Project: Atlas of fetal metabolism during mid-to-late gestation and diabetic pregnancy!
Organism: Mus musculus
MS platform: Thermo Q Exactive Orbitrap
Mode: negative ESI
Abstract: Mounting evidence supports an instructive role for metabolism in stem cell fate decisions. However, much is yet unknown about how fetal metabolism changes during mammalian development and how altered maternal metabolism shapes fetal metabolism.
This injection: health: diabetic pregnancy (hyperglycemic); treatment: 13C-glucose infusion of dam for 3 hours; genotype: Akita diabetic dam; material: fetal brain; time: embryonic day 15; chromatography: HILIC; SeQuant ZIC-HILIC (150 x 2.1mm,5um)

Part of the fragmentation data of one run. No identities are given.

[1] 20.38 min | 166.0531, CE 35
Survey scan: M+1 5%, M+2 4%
56.9943 1
60.9917 2
68.9943 9
79.9558 32
80.9637 3
122.0315 1
122.9661 6
140.9767 4
166.0529 100

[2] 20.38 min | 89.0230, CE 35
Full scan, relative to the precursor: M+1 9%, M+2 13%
51.9086 2
59.0124 3
62.0212 2
89.0229 100

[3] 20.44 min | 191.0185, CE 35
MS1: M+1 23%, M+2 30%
85.0281 28
87.0075 86
111.0074 100
112.0111 14
129.0181 28
130.9907 15
134.9631 16
164.9385 27
168.9601 22

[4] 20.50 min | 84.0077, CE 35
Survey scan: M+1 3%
55.4714 94
65.1708 90
65.7004 98
75.0620 100

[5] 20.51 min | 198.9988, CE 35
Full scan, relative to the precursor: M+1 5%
58.9924 21
60.9916 2
63.0446 1
68.9943 27
78.9575 5
97.9093 1
116.9943 1
128.9954 100
130.9911 3
146.9861 15
154.9587 9
180.9559 2

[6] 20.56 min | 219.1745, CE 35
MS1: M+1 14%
219.0970 1
219.1313 1
219.1746 100
219.2646 1

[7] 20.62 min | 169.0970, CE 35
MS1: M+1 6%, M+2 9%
71.0123 14
94.9915 13
125.0957 15
150.9369 11
169.0972 100

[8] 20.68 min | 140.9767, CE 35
56.9944 8
60.9917 4
74.9923 100
75.9933 8
90.0180 2
117.0390 3

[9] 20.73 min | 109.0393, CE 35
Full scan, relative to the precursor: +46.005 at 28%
57.3246 85
65.9104 100
83.1209 95
96.4620 93

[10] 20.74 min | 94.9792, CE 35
58.9705 2
76.9685 100
94.9791 65

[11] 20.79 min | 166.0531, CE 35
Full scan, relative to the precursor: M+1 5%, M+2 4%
60.9917 3
68.9943 10
79.9558 33
80.9636 3
122.0318 1
122.9660 7
140.9767 4
166.0529 100

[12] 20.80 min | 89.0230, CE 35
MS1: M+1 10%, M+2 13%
59.0124 3
68.9974 2
71.0123 4
73.0101 3
74.0262 2
89.0230 100

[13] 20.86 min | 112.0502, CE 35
50.6266 3
68.9942 42
73.8988 5
89.8279 5
112.0502 100

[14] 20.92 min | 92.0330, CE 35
62.9283 7
65.0130 21
74.9891 9
92.0332 100

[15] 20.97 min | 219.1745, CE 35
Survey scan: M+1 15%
78.9574 1
219.1746 100

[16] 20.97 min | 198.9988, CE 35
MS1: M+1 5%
53.9594 1
58.9924 20
60.0817 1
68.9943 29
74.9922 1
78.9575 4
128.9954 100
129.0338 2
130.9907 2
146.9861 16
154.9584 12
180.9549 2

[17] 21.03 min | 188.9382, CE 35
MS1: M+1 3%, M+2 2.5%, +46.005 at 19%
56.9944 64
58.0286 2
59.9837 9
65.9212 2
99.0411 5
114.9634 10
148.9605 11
188.9380 100

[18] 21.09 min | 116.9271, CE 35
59.0125 3
59.9504 2
60.9917 100
72.9683 40
73.0280 22
73.0669 2
74.9925 4
90.9702 3
97.9639 2
99.9244 15
113.0479 3
116.9271 95

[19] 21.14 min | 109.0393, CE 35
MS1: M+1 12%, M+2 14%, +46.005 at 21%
51.7116 75
67.0285 79
67.4467 83
78.0608 98
91.0053 87
95.2223 100

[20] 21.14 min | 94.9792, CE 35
58.9705 2
76.9686 100
94.9792 63

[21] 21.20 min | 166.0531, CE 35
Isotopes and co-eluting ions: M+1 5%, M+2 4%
56.9943 1
60.9917 2
68.9943 9
79.9559 37
80.9637 3
122.0315 1
122.9661 6
140.9767 3
166.0530 100

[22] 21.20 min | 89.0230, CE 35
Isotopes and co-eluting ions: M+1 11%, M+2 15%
59.0123 2
71.0125 2
89.0229 100

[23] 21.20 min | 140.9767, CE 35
56.9944 4
60.9916 2
61.0628 2
74.9923 100
75.9932 5
122.9659 3

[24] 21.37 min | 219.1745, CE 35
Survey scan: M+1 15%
78.9576 1
219.1746 100

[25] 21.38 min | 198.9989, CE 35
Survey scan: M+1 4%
58.9924 24
68.9943 29
73.0001 1
78.9577 4
120.0087 1
128.9954 100
129.0334 2
129.9986 2
130.9913 2
132.9825 2
146.9862 16
154.9587 15
172.9759 2
180.9555 2

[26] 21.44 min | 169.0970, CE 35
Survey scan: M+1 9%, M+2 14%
71.0125 8
94.9917 8
125.0958 16
142.1227 9
150.9364 6
169.0969 100

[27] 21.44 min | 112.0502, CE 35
53.6260 4
66.8467 5
68.9943 33
112.0502 100

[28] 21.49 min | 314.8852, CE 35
73.0598 5
248.9274 6
274.8928 11
296.8742 100
314.8844 82

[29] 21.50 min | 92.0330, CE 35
54.4302 7
62.6737 8
65.0130 15
69.7664 8
77.2136 9
78.8212 8
79.3401 10
92.0331 100

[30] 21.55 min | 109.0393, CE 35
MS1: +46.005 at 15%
51.3847 71
51.4011 68
53.2679 69
57.1130 92
60.0888 66
69.4244 88
70.7344 73
83.6661 93
103.6904 85
105.6934 100

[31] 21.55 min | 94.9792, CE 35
58.9705 2
76.9685 100
94.9792 66

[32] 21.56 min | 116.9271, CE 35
59.0126 4
60.9917 100
72.9683 31
73.0281 32
74.9923 4
99.9243 13
116.9271 89

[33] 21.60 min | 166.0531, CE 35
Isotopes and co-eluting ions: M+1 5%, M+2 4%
60.9917 2
68.9943 8
79.9558 34
80.9637 3
122.0310 1
122.9661 5
140.9766 3
166.0529 100

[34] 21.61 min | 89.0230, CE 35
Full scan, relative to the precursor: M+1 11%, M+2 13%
71.0125 2
73.0099 3
83.9718 2
89.0230 100

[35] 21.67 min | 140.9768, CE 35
56.9943 7
71.9442 3
74.9923 100
75.9931 7
95.0022 2
122.9661 3

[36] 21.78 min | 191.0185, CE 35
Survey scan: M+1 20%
85.0281 17
87.0073 77
90.0406 14
111.0076 100
164.9379 46
168.9604 17
175.0314 15

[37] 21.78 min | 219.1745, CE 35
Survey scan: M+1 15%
219.0899 1
219.1746 100
219.2101 1
219.2694 1

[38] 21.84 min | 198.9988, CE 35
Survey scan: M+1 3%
58.9925 20
62.9732 1
68.9943 28
75.9622 1
78.9575 5
84.9801 1
107.8968 1
128.9954 100
130.0596 1
137.0965 1
143.1230 1
146.9863 15
154.9584 11

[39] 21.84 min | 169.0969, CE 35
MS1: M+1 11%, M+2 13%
71.0126 7
93.0741 5
94.9915 6
125.0956 15
150.9376 7
169.0969 100

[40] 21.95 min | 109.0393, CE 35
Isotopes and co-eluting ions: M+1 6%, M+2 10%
66.6469 76
71.4619 100
72.1661 73
100.5721 76

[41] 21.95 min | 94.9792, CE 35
58.9705 2
76.9482 1
76.9685 100
94.9792 64

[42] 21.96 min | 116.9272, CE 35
59.0124 2
60.9917 57
72.9683 27
73.0280 23
74.9923 5
99.9243 15
116.9271 100

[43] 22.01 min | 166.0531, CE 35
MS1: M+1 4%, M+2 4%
60.9917 2
68.9943 10
79.9558 37
80.9637 4
122.0313 1
122.9660 5
140.9765 3
166.0529 100

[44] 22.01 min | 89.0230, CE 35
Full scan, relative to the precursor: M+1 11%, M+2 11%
55.8394 2
60.8470 2
63.5256 2
71.0125 4
87.0075 2
89.0229 100

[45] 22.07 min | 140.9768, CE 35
56.9944 5
60.9916 3
74.9923 100
75.9932 7
78.9174 2
96.0362 2
117.9327 2
135.9071 3

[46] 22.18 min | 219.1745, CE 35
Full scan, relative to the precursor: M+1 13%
219.0833 1
219.1180 1
219.1395 1
219.1746 100
219.2201 1
219.2532 1

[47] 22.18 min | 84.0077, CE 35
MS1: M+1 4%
51.0560 89
51.9727 91
53.9275 71
53.9696 75
54.9147 84
56.0300 90
62.0347 77
63.0586 94
66.0414 100
66.8871 89
67.9886 90
72.0834 95
75.0764 93
81.0589 90

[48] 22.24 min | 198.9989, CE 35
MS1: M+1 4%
58.9924 24
68.9943 28
78.9575 6
128.9954 100
129.0347 2
146.9860 20
154.9586 15
180.9560 2

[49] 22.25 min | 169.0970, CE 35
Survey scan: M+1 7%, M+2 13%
69.0691 4
71.0124 8
91.9298 6
94.9919 6
125.0955 10
150.9365 8
169.0969 100

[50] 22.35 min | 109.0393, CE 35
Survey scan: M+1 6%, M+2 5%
54.6371 73
57.0327 79
57.1283 64
61.7475 77
63.2867 65
68.0126 100
97.4921 85
98.1623 92

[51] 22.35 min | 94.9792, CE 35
58.9705 2
76.9685 100
76.9890 1
77.9680 1
94.9791 66

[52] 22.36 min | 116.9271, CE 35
59.0123 5
60.9917 78
72.9683 28
73.0281 28
74.9922 7
86.8766 2
99.9242 22
116.9271 100

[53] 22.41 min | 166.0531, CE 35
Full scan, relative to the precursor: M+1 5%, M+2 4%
60.9917 2
68.9943 9
79.9558 38
80.9636 3
122.9661 6
140.9765 3
166.0530 100

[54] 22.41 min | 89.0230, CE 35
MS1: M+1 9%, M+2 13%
50.0529 2
53.9528 2
59.0125 2
73.0100 2
89.0230 100

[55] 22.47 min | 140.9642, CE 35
56.9944 7
60.9919 2
74.9923 100
75.9933 5
76.9045 2
105.0313 2
140.9643 3

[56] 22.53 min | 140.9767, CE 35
50.9838 2
56.9944 5
60.9917 3
74.9923 100
75.9932 5
117.0391 4
122.9655 3

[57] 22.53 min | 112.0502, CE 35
57.1855 5
68.9943 31
75.1800 4
75.7452 4
81.3490 5
85.0281 6
112.0502 100

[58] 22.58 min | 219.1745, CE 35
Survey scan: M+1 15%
219.0797 1
219.1022 1
219.1397 1
219.1745 100
219.2193 1
219.2572 1

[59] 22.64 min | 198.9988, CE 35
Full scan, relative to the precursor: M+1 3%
58.9924 24
64.8856 1
68.9943 27
78.9577 7
90.9698 2
128.9954 100
146.9863 14
154.9585 12
163.8500 1

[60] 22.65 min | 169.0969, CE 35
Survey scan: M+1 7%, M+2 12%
71.0125 9
74.9369 5
125.0956 11
150.9371 9
169.0969 100

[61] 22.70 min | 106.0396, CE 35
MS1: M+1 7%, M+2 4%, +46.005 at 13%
64.0176 7
65.0129 20
76.0256 6
87.9237 12
103.9187 26
106.0395 100

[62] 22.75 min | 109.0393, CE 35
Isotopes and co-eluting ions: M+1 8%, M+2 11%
53.8632 82
58.0284 100
66.1360 90
66.2238 96

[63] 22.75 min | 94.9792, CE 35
76.9686 100
94.9791 53

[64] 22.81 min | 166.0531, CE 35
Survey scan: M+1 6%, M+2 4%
60.9917 1
68.9943 6
79.9558 38
79.9763 1
80.9636 3
122.0312 1
122.9662 4
140.9766 2
166.0529 100

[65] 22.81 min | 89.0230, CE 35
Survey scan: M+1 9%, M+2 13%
59.0125 3
71.0122 4
73.0102 4
89.0230 100

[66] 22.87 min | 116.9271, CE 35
56.9577 1
60.9917 34
72.9682 13
73.0281 14
89.8976 2
99.9243 13
116.9270 100

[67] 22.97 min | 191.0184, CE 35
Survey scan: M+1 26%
57.0330 7
85.0280 33
87.0074 100
111.0074 96
112.0106 16
166.0532 12

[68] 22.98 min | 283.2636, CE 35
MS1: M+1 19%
166.0535 1
283.2635 100

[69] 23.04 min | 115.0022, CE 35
59.0125 8
68.9941 6
71.0124 100
71.0488 16
115.0023 12

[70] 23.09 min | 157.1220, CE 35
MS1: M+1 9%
73.0088 3
90.9698 12
113.0592 7
134.9715 5
157.1221 100

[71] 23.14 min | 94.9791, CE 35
76.9685 100
76.9889 1
94.9791 45

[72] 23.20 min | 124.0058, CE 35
52.8409 12
54.8789 13
56.7841 13
63.3707 13
66.1851 14
68.1350 15
79.9557 40
124.0060 100

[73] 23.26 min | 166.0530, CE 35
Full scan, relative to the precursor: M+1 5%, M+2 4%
68.9943 6
79.9355 1
79.9558 35
80.9637 3
122.9662 1
140.9767 1
166.0529 100

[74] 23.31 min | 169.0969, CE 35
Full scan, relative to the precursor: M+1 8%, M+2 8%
55.9380 3
71.0124 8
78.9525 3
85.0218 2
115.9784 3
125.0505 3
125.0956 5
169.0968 100

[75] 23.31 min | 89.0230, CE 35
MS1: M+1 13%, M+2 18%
53.4005 2
71.0125 6
75.7966 2
89.0229 100

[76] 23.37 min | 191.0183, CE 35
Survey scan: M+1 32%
57.0333 9
85.0282 21
87.0074 100
111.0073 80
166.0536 13

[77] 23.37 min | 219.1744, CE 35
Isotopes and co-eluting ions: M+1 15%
219.0795 1
219.1397 1
219.1745 100
219.2197 1
219.2597 1

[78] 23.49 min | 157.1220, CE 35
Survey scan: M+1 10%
54.0825 3
60.9615 2
75.9180 3
90.9705 4
104.9986 3
113.0596 11
157.1221 100

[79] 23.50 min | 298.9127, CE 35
93.9820 3
214.9131 16
232.9238 9
280.9024 100
298.9110 16

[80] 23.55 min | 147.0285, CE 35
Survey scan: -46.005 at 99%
55.9333 37
59.0120 45
68.9943 40
147.0279 100

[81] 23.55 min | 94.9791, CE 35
76.9686 100
94.9791 45

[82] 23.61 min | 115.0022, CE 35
56.8928 4
68.9945 7
71.0124 100
71.0490 13
115.0026 13

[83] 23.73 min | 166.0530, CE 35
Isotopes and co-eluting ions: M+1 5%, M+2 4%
68.9943 6
79.9358 1
79.9558 36
80.9637 3
122.9660 1
166.0529 100

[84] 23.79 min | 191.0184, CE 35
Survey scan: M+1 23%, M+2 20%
57.0332 16
87.0072 100
111.0076 23
166.0529 21
173.8650 16

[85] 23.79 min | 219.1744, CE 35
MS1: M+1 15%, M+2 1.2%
219.0907 1
219.1311 1
219.1384 1
219.1745 100
219.2693 1

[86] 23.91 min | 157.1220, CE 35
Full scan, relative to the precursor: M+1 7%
53.9682 2
56.0243 2
90.9702 3
113.0595 12
157.1220 100

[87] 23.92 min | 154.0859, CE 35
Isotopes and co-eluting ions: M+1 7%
50.9517 5
51.7363 6
63.9392 5
71.7446 5
154.0861 100

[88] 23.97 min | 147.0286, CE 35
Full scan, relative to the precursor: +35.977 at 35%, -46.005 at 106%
61.9819 31
147.0280 100

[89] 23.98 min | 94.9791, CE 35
76.9685 100
94.9791 43

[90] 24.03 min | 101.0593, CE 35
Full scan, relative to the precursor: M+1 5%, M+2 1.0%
57.0331 79
59.0125 100
59.0237 43
96.1346 13

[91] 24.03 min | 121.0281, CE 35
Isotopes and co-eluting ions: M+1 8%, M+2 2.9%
93.0329 14
94.9915 65
121.0282 100
